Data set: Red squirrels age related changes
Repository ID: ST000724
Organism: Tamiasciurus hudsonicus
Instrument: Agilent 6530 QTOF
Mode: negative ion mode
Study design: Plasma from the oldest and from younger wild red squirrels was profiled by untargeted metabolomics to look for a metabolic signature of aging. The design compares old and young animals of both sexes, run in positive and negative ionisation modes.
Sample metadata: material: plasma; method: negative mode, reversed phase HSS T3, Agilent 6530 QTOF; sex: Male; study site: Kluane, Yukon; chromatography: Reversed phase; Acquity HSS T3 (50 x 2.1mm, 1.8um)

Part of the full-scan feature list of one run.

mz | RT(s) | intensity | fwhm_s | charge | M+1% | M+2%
908.525 | 1449 | 1.6e3 | 3 | 1 | 73 | 82
134.890 | 1449 | 1.4e3 | 3 | - | - | -
918.547 | 1450 | 9.1e3 | 3 | 1 | 54 | 19
986.534 | 1450 | 3.0e3 | 3 | - | - | -
348.951 | 1450 | 1.9e3 | 3 | - | - | -
840.533 | 1450 | 6.7e3 | 4 | 1 | 57 | 51
856.537 | 1451 | 2.2e3 | 3 | - | - | -
778.519 | 1451 | 1.9e3 | 3 | 1 | 64 | -
598.506 | 1451 | 1.6e3 | 5 | 1 | 44 | -
512.281 | 1451 | 5.6e3 | 4 | 1 | 35 | 13
677.500 | 1451 | 5.2e3 | 10 | 1 | 47 | -
568.494 | 1452 | 4.8e3 | 3 | 1 | 38 | 12
468.255 | 1452 | 7.5e3 | 4 | 1 | 43 | 13
762.512 | 1452 | 4.2e3 | 4 | - | - | -
492.362 | 1452 | 3.0e3 | 7 | - | - | -
459.348 | 1452 | 2.6e3 | 4 | - | - | -
781.583 | 1452 | 2.5e3 | 3 | - | - | -
982.746 | 1452 | 2.2e3 | 5 | 1 | 69 | -
487.261 | 1453 | 4.5e3 | 3 | 1 | 27 | -
790.523 | 1453 | 7.7e3 | 7 | 1 | 49 | 44
817.539 | 1453 | 6.5e3 | 8 | - | - | -
712.493 | 1453 | 4.7e3 | 3 | 1 | 46 | 14
868.534 | 1455 | 6.6e3 | 8 | 1 | 52 | -
722.667 | 1455 | 2.3e3 | 12 | 1 | 54 | -
763.553 | 1455 | 2.5e3 | 4 | 1 | 63 | 53
870.573 | 1455 | 1.9e3 | 11 | - | - | -
962.535 | 1456 | 3.9e3 | 11 | - | - | -
841.563 | 1456 | 2.4e3 | 6 | 1 | 62 | -
362.946 | 1456 | 4.0e3 | 10 | - | - | -
936.520 | 1456 | 1.9e3 | 5 | 1 | 56 | -
119.908 | 1457 | 2.5e3 | 9 | - | - | -
494.273 | 1457 | 1.7e3 | 4 | 1 | 48 | -
433.329 | 1457 | 1.5e3 | 4 | - | - | -
365.343 | 1457 | 8.3e3 | 4 | 1 | 34 | -
538.297 | 1457 | 4.4e3 | 3 | 1 | 41 | -
102.948 | 1457 | 1.4e3 | 10 | - | - | -
776.546 | 1458 | 6.9e3 | 5 | 1 | 49 | 19
163.898 | 1458 | 3.3e3 | 9 | - | - | -
963.540 | 1458 | 2.0e3 | 12 | 1 | 45 | -
134.891 | 1458 | 1.5e3 | 4 | - | - | -
698.912 | 1459 | 2.3e3 | 14 | - | - | -
739.544 | 1459 | 4.6e3 | 4 | 1 | 51 | 44
884.522 | 1459 | 3.1e3 | 12 | - | - | -
814.560 | 1460 | 4.6e3 | 7 | 1 | 56 | -
840.535 | 1461 | 5.7e3 | 5 | 1 | 53 | -
986.536 | 1461 | 2.4e3 | 4 | 1 | 56 | -
908.521 | 1461 | 1.5e3 | 4 | 1 | 77 | 75
876.576 | 1462 | 7.5e3 | 4 | 1 | 64 | 21
918.546 | 1462 | 6.4e3 | 5 | 1 | 63 | -
763.538 | 1462 | 3.3e3 | 4 | - | - | -
134.870 | 1462 | 2.2e3 | 4 | - | - | -
944.561 | 1462 | 1.4e3 | 6 | - | - | -
830.567 | 1462 | 2.2e3 | 6 | - | - | -
752.560 | 1462 | 1.5e3 | 4 | - | - | -
920.562 | 1463 | 4.4e3 | 3 | 1 | 50 | 15
842.542 | 1463 | 4.2e3 | 5 | 1 | 49 | -
844.553 | 1463 | 1.9e3 | 4 | 1 | 38 | -
704.526 | 1463 | 1.6e3 | 6 | 1 | 51 | -
956.520 | 1464 | 1.9e3 | 12 | - | - | -
912.513 | 1464 | 1.8e3 | 14 | - | - | -
679.515 | 1464 | 2.1e3 | 13 | - | - | -
147.926 | 1464 | 1.6e3 | 4 | - | - | -
746.514 | 1467 | 7.4e3 | 4 | 1 | 44 | 20
888.537 | 1468 | 1.9e3 | 7 | 1 | 65 | -
964.734 | 1468 | 1.6e3 | 6 | 1 | 67 | -
609.397 | 1469 | 2.0e3 | 3 | 1 | 40 | 52
619.425 | 1469 | 1.9e3 | 4 | 1 | 36 | 20
877.586 | 1469 | 1.4e3 | 8 | - | - | -
696.497 | 1469 | 4.9e3 | 3 | 1 | 60 | 20
722.515 | 1469 | 2.5e3 | 3 | 1 | 52 | -
772.589 | 1469 | 2.0e3 | 4 | - | - | -
773.560 | 1469 | 1.9e3 | 4 | - | - | -
305.179 | 1469 | 1.9e3 | 5 | - | - | -
572.482 | 1470 | 7.9e3 | 4 | 1 | 37 | 46
726.516 | 1470 | 1.6e3 | 4 | 1 | 57 | -
706.543 | 1470 | 2.1e3 | 5 | 1 | 49 | -
814.561 | 1471 | 5.0e3 | 5 | 1 | 49 | 28
173.957 | 1471 | 4.3e3 | 4 | - | - | -
860.526 | 1471 | 2.4e3 | 4 | - | - | -
932.519 | 1471 | 1.5e3 | 4 | 1 | 47 | -
938.534 | 1472 | 3.3e3 | 4 | 1 | 56 | 27
362.946 | 1472 | 1.9e3 | 5 | - | - | -
836.581 | 1472 | 1.6e3 | 3 | 1 | 64 | 27
231.931 | 1472 | 2.6e3 | 10 | - | - | -
203.972 | 1472 | 1.9e3 | 6 | 1 | 25 | -
920.562 | 1473 | 7.4e3 | 3 | 1 | 62 | 20
842.548 | 1473 | 7.2e3 | 4 | 1 | 53 | 46
353.343 | 1473 | 2.7e3 | 4 | 1 | 32 | -
790.559 | 1474 | 4.9e3 | 4 | 1 | 47 | -
834.623 | 1474 | 1.6e3 | 4 | 1 | 77 | -
173.929 | 1475 | 7.3e3 | 7 | - | - | -
786.564 | 1476 | 1.6e3 | 5 | 1 | 60 | -
820.550 | 1477 | 8.9e3 | 7 | - | - | -
914.525 | 1477 | 1.7e3 | 6 | 1 | 63 | 36
129.936 | 1477 | 6.7e3 | 32 | - | - | -
808.513 | 1477 | 2.8e3 | 5 | - | - | -
134.866 | 1478 | 2.2e3 | 30 | - | - | -
958.534 | 1478 | 1.5e3 | 7 | 1 | 63 | -
964.550 | 1479 | 2.3e3 | 6 | 1 | 55 | 29
843.582 | 1480 | 6.7e3 | 5 | - | - | -
473.401 | 1480 | 3.7e3 | 3 | 1 | 29 | -
526.278 | 1480 | 3.6e3 | 2 | - | - | -
527.280 | 1480 | 2.0e3 | 3 | - | - | -
598.498 | 1481 | 5.8e3 | 4 | 1 | 44 | 44
844.574 | 1481 | 4.1e3 | 11 | 1 | 55 | -
528.273 | 1481 | 3.8e3 | 6 | - | - | -
794.560 | 1481 | 2.2e3 | 5 | - | - | -
488.281 | 1481 | 2.2e3 | 6 | - | - | -
667.463 | 1481 | 1.6e3 | 4 | - | - | -
679.516 | 1481 | 8.3e3 | 3 | 1 | 48 | 22
774.556 | 1481 | 8.3e3 | 5 | - | - | -
797.557 | 1481 | 8.1e3 | 5 | - | - | -
767.556 | 1481 | 7.5e3 | 5 | - | - | -
798.586 | 1481 | 7.0e3 | 4 | 1 | 72 | -
119.036 | 1481 | 6.2e3 | 6 | - | - | -
808.523 | 1481 | 4.9e3 | 3 | - | - | -
814.559 | 1481 | 4.1e3 | 5 | 1 | 71 | -
771.563 | 1481 | 3.5e3 | 3 | - | - | -
669.487 | 1481 | 3.1e3 | 3 | 1 | 56 | 61
714.511 | 1481 | 2.8e3 | 5 | - | - | -
793.546 | 1481 | 2.6e3 | 5 | - | - | -
850.575 | 1481 | 2.3e3 | 4 | - | - | -
911.589 | 1481 | 2.1e3 | 5 | 1 | 76 | -
851.589 | 1481 | 1.9e3 | 3 | - | - | -
997.691 | 1481 | 1.7e3 | 6 | 1 | 73 | -
977.686 | 1482 | 8.5e3 | 5 | 1 | 61 | -
754.538 | 1482 | 6.8e3 | 5 | 1 | 61 | -
979.699 | 1482 | 5.8e3 | 6 | 1 | 59 | 64
813.567 | 1482 | 5.8e3 | 6 | - | - | -
192.928 | 1482 | 5.7e3 | 5 | - | - | -
863.578 | 1482 | 5.4e3 | 5 | 1 | 51 | -
744.552 | 1482 | 4.6e3 | 5 | 1 | 51 | -
110.976 | 1482 | 4.3e3 | 5 | - | - | -
531.275 | 1482 | 3.5e3 | 5 | - | - | -
487.286 | 1482 | 3.5e3 | 3 | - | - | -
969.694 | 1482 | 3.3e3 | 5 | 1 | 71 | 85
993.700 | 1482 | 3.1e3 | 5 | 1 | 70 | 83
148.932 | 1482 | 2.9e3 | 5 | - | - | -
959.677 | 1482 | 2.9e3 | 5 | 1 | 73 | -
800.568 | 1482 | 2.7e3 | 5 | - | - | -
351.251 | 1482 | 2.7e3 | 5 | - | - | -
421.226 | 1482 | 2.7e3 | 6 | 1 | 30 | -
98.939 | 1482 | 2.7e3 | 6 | - | - | -
194.923 | 1482 | 2.5e3 | 4 | - | - | -
789.553 | 1482 | 2.5e3 | 6 | - | - | -
221.947 | 1482 | 2.4e3 | 6 | - | - | -
834.562 | 1482 | 2.3e3 | 4 | - | - | -
835.564 | 1482 | 2.3e3 | 5 | - | - | -
705.538 | 1482 | 2.3e3 | 5 | 1 | 62 | -
801.565 | 1482 | 2.3e3 | 5 | - | - | -
715.549 | 1482 | 2.1e3 | 4 | - | - | -
293.178 | 1482 | 2.1e3 | 6 | - | - | -
761.542 | 1482 | 2.0e3 | 5 | - | - | -
957.678 | 1482 | 1.9e3 | 5 | 1 | 81 | -
972.685 | 1482 | 1.7e3 | 3 | - | - | -
529.285 | 1482 | 1.7e3 | 6 | - | - | -
391.288 | 1482 | 1.6e3 | 6 | - | - | -
337.205 | 1482 | 1.6e3 | 5 | - | - | -
873.603 | 1482 | 1.5e3 | 4 | - | - | -
597.308 | 1482 | 1.5e3 | 4 | - | - | -
939.675 | 1482 | 1.5e3 | 5 | - | - | -
796.541 | 1482 | 1.5e3 | 5 | - | - | -
859.568 | 1482 | 1.4e3 | 3 | - | - | -
116.928 | 1482 | 8.4e3 | 5 | - | - | -
486.277 | 1482 | 8.2e3 | 4 | - | - | -
826.564 | 1482 | 6.8e3 | 4 | 1 | 62 | -
647.447 | 1482 | 6.5e3 | 4 | 1 | 45 | 41
983.688 | 1482 | 6.4e3 | 5 | 1 | 69 | -
975.674 | 1482 | 5.9e3 | 5 | 1 | 63 | -
571.290 | 1482 | 5.7e3 | 5 | 1 | 38 | -
483.274 | 1482 | 5.0e3 | 5 | 1 | 33 | -
615.430 | 1482 | 4.5e3 | 4 | 1 | 42 | 23
134.890 | 1482 | 3.9e3 | 4 | - | - | -
283.263 | 1482 | 3.9e3 | 4 | 1 | 22 | -
255.232 | 1482 | 3.7e3 | 4 | - | - | -
179.056 | 1482 | 3.7e3 | 6 | - | - | -
757.558 | 1482 | 3.6e3 | 5 | 1 | 62 | 54
738.512 | 1482 | 3.5e3 | 6 | - | - | -
145.925 | 1482 | 3.3e3 | 6 | - | - | -
477.305 | 1482 | 3.0e3 | 5 | - | - | -
466.307 | 1482 | 2.8e3 | 5 | 1 | 40 | -
833.550 | 1482 | 2.6e3 | 6 | - | - | -
762.528 | 1482 | 2.4e3 | 6 | - | - | -
621.308 | 1482 | 2.4e3 | 5 | 1 | 45 | -
849.579 | 1482 | 2.4e3 | 5 | - | - | -
911.577 | 1482 | 2.4e3 | 7 | 1 | 66 | -
967.677 | 1482 | 2.3e3 | 6 | 1 | 71 | -
180.899 | 1482 | 2.3e3 | 5 | - | - | -
739.527 | 1482 | 2.3e3 | 3 | - | - | -
194.925 | 1482 | 2.2e3 | 6 | - | - | -
225.063 | 1482 | 2.1e3 | 5 | - | - | -
403.165 | 1482 | 2.0e3 | 5 | - | - | -
837.571 | 1482 | 2.0e3 | 6 | - | - | -
795.554 | 1482 | 1.8e3 | 5 | - | - | -
916.625 | 1482 | 1.8e3 | 4 | - | - | -
920.591 | 1482 | 1.8e3 | 5 | - | - | -
431.194 | 1482 | 1.6e3 | 5 | - | - | -
305.183 | 1482 | 1.5e3 | 3 | - | - | -
736.517 | 1482 | 1.5e3 | 5 | - | - | -
737.526 | 1482 | 1.5e3 | 5 | - | - | -
